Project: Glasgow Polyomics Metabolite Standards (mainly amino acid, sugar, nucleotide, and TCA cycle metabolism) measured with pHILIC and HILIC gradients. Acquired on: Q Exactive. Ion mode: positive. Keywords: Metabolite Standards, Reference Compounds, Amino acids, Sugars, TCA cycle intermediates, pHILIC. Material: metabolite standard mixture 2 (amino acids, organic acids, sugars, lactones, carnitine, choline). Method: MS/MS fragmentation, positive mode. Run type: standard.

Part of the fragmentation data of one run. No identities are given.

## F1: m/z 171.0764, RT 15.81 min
55.055, 9 | 68.050, 5 | 69.070, 4 | 72.044, 16 | 81.045, 6 | 83.085, 3 | 84.044, 10 | 89.071, 6 | 95.060, 44 | 96.068, 100 | 97.076, 18 | 125.071, 42 | 171.076, 48.

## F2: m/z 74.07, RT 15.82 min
57.045, 100 | 74.071, 30.

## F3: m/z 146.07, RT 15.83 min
58.065, 4 | 60.081, 54 | 62.929, 3 | 87.044, 100.

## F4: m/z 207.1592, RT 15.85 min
53.003, 5 | 55.055, 26 | 57.070, 53 | 83.085, 6 | 89.060, 100 | 101.096, 12 | 107.070, 8 | 133.086, 4.

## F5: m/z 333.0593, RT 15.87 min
53.039, 7 | 55.029, 4 | 81.034, 46 | 82.040, 4 | 94.040, 5 | 110.035, 13 | 119.035, 9 | 137.046, 100.

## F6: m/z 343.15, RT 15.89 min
55.018, 18 | 79.054, 16 | 91.054, 32 | 105.070, 18 | 106.065, 36 | 118.065, 20 | 120.081, 15 | 124.076, 26 | 134.060, 100 | 148.076, 35 | 152.071, 34 | 162.055, 36 | 176.071, 24 | 180.066, 26 | 194.081, 36 | 222.076, 41 | 238.107, 22 | 326.123, 99.

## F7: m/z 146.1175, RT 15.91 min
58.065, 4 | 60.081, 58 | 62.929, 6 | 87.044, 100 | 146.118, 44.

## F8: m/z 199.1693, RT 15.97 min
53.003, 13 | 55.055, 23 | 69.070, 100 | 111.117, 30.

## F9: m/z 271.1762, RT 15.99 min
58.065, 38 | 59.073, 24 | 95.060, 3 | 118.086, 100.

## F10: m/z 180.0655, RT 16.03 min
51.023, 5 | 53.039, 37 | 56.965, 10 | 81.033, 3 | 95.049, 10 | 105.034, 100.

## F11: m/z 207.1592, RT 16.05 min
53.003, 8 | 55.055, 24 | 57.070, 62 | 83.086, 5 | 89.060, 100 | 101.096, 10 | 107.070, 9 | 133.086, 6.

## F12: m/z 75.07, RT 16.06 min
57.045, 18 | 58.042, 33 | 58.048, 100 | 75.068, 16.
